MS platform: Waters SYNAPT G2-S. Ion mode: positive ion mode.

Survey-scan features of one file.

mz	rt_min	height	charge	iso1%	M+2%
787.172	10.48	2.4e3	1	33	-
171.149	10.48	1.4e3	-	-	-
260.197	10.48	1.3e3	1	16	-
301.151	10.48	7.1e2	-	-	-
159.113	10.51	1.8e3	-	-	-
678.212	10.51	1.6e3	2	79	-
499.223	10.51	1.4e3	1	27	-
320.165	10.51	1.1e3	-	-	-
407.103	10.51	8.4e2	-	-	-
527.151	10.51	5.6e2	-	-	-
467.123	10.51	5.2e2	-	-	-
668.232	10.51	5.1e2	-	-	-
686.200	10.53	1.7e3	-	-	-
430.197	10.53	1.1e3	-	-	-
389.131	10.55	1.9e3	1	14	-
317.151	10.55	6.3e2	-	-	-
337.172	10.56	7.4e2	1	17	-
667.228	10.60	8.2e2	-	-	-
127.039	10.62	1.3e3	-	-	-
522.202	10.62	6.1e2	-	-	-
289.091	10.63	1.0e3	-	-	-
307.102	10.63	9.1e2	-	-	-
649.220	10.63	6.5e2	1	18	-
144.102	10.68	9.3e2	-	-	-
423.193	10.68	6.4e2	-	-	-
373.244	10.70	2.8e3	1	20	-
357.184	10.74	1.0e3	2	51	-
514.533	10.78	1.4e3	-	-	-
573.192	10.78	6.3e2	-	-	-
833.249	10.78	5.3e2	-	-	-
129.124	10.78	5.3e2	-	-	-
580.215	10.82	6.2e2	-	-	-
145.097	10.83	1.3e3	-	-	-
243.074	10.83	1.0e3	-	-	-
486.502	10.83	9.6e2	-	-	-
245.184	10.83	8.2e2	-	-	-
435.208	10.83	5.1e2	2	53	-
128.071	10.85	1.4e3	-	-	-
199.144	10.85	1.1e3	-	-	-
199.180	10.85	8.3e2	-	-	-
386.204	10.85	5.9e2	-	-	-
307.161	10.85	5.5e2	-	-	-
303.247	10.87	1.5e3	1	15	-
114.128	10.87	1.3e3	-	-	-
250.093	10.87	9.0e2	-	-	-
385.145	10.89	5.6e2	-	-	-
355.154	10.92	6.1e2	-	-	-
726.833	10.94	7.6e2	2	56	-
508.735	10.94	5.5e2	-	-	-
358.252	10.95	2.8e3	-	-	-
228.171	10.95	5.5e2	-	-	-
458.081	10.95	5.3e2	-	-	-
158.117	10.97	7.7e2	-	-	-
229.153	10.99	6.4e2	-	-	-
375.223	11.01	1.4e3	-	-	-
229.155	11.01	8.4e2	-	-	-
317.151	11.01	7.0e2	-	-	-
359.160	11.01	5.6e2	-	-	-
805.868	11.01	5.5e2	-	-	-
717.315	11.01	5.2e2	-	-	-
605.276	11.02	1.8e3	2	66	-
130.123	11.02	1.2e3	-	-	-
712.378	11.02	1.2e3	-	-	-
144.618	11.02	1.1e3	-	-	-
179.128	11.05	1.8e3	-	-	-
242.640	11.07	8.3e2	2	39	-
268.300	11.07	7.6e2	-	-	-
255.138	11.07	5.2e2	-	-	-
755.343	11.10	8.8e2	2	75	-
761.222	11.10	6.3e2	-	-	-
315.083	11.12	1.2e3	-	-	-
369.249	11.15	2.8e3	-	-	-
242.642	11.15	1.4e3	-	-	-
505.236	11.15	6.2e2	2	52	-
459.474	11.15	6.2e2	-	-	-
334.337	11.17	1.5e3	1	12	-
484.275	11.17	1.0e3	1	39	-
328.016	11.19	6.8e2	-	-	-
185.128	11.19	6.0e2	-	-	-
216.146	11.22	8.1e2	-	-	-
254.102	11.24	1.4e3	-	-	-
762.909	11.24	9.9e2	2	109	-
370.253	11.24	7.0e2	-	-	-
459.200	11.26	6.0e2	-	-	-
268.104	11.26	5.1e2	-	-	-
752.280	11.26	5.1e2	-	-	-
300.154	11.27	6.9e2	-	-	-
138.055	11.27	6.7e2	-	-	-
506.105	11.27	6.4e2	-	-	-
444.106	11.29	6.5e2	-	-	-
272.058	11.29	6.3e2	-	-	-
760.219	11.32	1.7e3	-	-	-
126.055	11.32	1.2e3	-	-	-
274.212	11.34	6.4e2	-	-	-
325.113	11.35	5.6e2	-	-	-
578.264	11.37	9.7e2	2	55	-
811.273	11.37	5.6e2	-	-	-
846.308	11.41	2.7e3	1	34	12
829.281	11.41	2.2e3	1	35	-
649.217	11.41	6.5e2	-	-	-
